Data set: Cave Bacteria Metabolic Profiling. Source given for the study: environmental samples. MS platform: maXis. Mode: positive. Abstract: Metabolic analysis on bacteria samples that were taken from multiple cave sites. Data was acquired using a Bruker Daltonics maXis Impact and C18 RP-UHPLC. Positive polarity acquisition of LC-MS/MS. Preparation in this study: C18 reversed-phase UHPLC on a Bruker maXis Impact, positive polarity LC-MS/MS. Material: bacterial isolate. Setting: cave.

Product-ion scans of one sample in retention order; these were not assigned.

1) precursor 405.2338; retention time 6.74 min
94.986, Intensität 9
112.998, Intensität 100
121.102, Intensität 12
123.116, Intensität 9
124.038, Intensität 11
135.115, Intensität 9
155.080, Intensität 9
167.141, Intensität 9
169.024, Intensität 82
211.136, Intensität 9
258.128, Intensität 9
279.091, Intensität 10
308.150, Intensität 9
343.212, Intensität 10

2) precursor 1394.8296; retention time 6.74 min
244.090, Intensität 20
284.216, Intensität 58
527.299, Intensität 58
528.304, Intensität 19
640.380, Intensität 100
641.383, Intensität 37
642.374, Intensität 20
753.462, Intensität 63
754.467, Intensität 33
881.514, Intensität 20
882.525, Intensität 20
950.543, Intensität 22
1063.614, Intensität 27
1177.705, Intensität 18

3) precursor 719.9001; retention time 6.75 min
153.122, Intensität 42
219.128, Intensität 64
237.213, Intensität 25
244.088, Intensität 38
256.223, Intensität 100
257.225, Intensität 43
284.216, Intensität 76
361.176, Intensität 24
445.224, Intensität 28
446.229, Intensität 25
575.490, Intensität 31
577.502, Intensität 33
663.861, Intensität 27
719.894, Intensität 34

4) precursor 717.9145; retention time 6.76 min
86.095, Intensität 14
133.059, Intensität 15
173.126, Intensität 28
201.122, Intensität 13
219.131, Intensität 51
244.088, Intensität 15
256.224, Intensität 100
257.227, Intensität 17
284.217, Intensität 61
285.224, Intensität 17
554.306, Intensität 20
575.491, Intensität 19
640.378, Intensität 18
682.364, Intensität 17

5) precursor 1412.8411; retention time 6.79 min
284.217, Intensität 38
416.268, Intensität 23
527.299, Intensität 42
640.381, Intensität 100
641.385, Intensität 43
660.385, Intensität 24
753.464, Intensität 64
754.467, Intensität 33
950.539, Intensität 29
968.551, Intensität 29
1063.623, Intensität 46
1064.627, Intensität 33
1194.718, Intensität 34
1195.716, Intensität 27

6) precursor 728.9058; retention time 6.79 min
86.095, Intensität 16
211.142, Intensität 15
256.224, Intensität 18
421.222, Intensität 22
559.796, Intensität 16
669.360, Intensität 21
672.366, Intensität 33
672.869, Intensität 31
673.368, Intensität 21
725.892, Intensität 23
726.395, Intensität 25
726.894, Intensität 19
727.401, Intensität 20
728.904, Intensität 100

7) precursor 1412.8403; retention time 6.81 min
284.215, Intensität 24
527.298, Intensität 38
640.381, Intensität 100
641.385, Intensität 26
753.465, Intensität 56
754.471, Intensität 29
881.516, Intensität 19
950.546, Intensität 21
968.550, Intensität 25
969.549, Intensität 18
1063.624, Intensität 34
1064.620, Intensität 29
1194.713, Intensität 24
1195.722, Intensität 25

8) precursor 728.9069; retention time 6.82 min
86.096, Intensität 25
256.223, Intensität 19
257.227, Intensität 14
284.212, Intensität 13
421.229, Intensität 18
669.355, Intensität 22
669.863, Intensität 22
670.355, Intensität 17
672.356, Intensität 35
672.872, Intensität 24
725.895, Intensität 26
726.392, Intensität 18
726.897, Intensität 20
728.906, Intensität 100

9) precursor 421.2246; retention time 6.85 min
99.086, Intensität 15
112.997, Intensität 18
146.980, Intensität 33
152.992, Intensität 15
175.787, Intensität 13
221.052, Intensität 65
221.192, Intensität 14
234.114, Intensität 13
312.261, Intensität 14
321.140, Intensität 79
322.140, Intensität 20
396.072, Intensität 13
419.182, Intensität 17
421.225, Intensität 100

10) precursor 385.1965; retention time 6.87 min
106.012, Intensität 18
110.973, Intensität 11
144.992, Intensität 23
182.046, Intensität 12
190.005, Intensität 13
232.974, Intensität 12
236.135, Intensität 14
245.151, Intensität 12
312.160, Intensität 13
313.177, Intensität 100
314.181, Intensität 22
315.174, Intensität 18
343.214, Intensität 13
385.201, Intensität 25

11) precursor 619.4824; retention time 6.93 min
86.097, Intensität 5
100.074, Intensität 5
303.224, Intensität 7
304.229, Intensität 5
321.235, Intensität 100
322.238, Intensität 29
323.240, Intensität 8
325.209, Intensität 5
329.208, Intensität 5
335.161, Intensität 6
357.223, Intensität 5
365.129, Intensität 6
477.995, Intensität 7
539.998, Intensität 7

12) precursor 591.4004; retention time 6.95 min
121.061, Intensität 3
226.157, Intensität 3
291.226, Intensität 4
293.208, Intensität 10
307.217, Intensität 3
309.188, Intensität 3
311.191, Intensität 4
321.230, Intensität 7
323.120, Intensität 3
325.208, Intensität 4
343.216, Intensität 3
357.114, Intensität 3
505.337, Intensität 3
591.399, Intensität 100
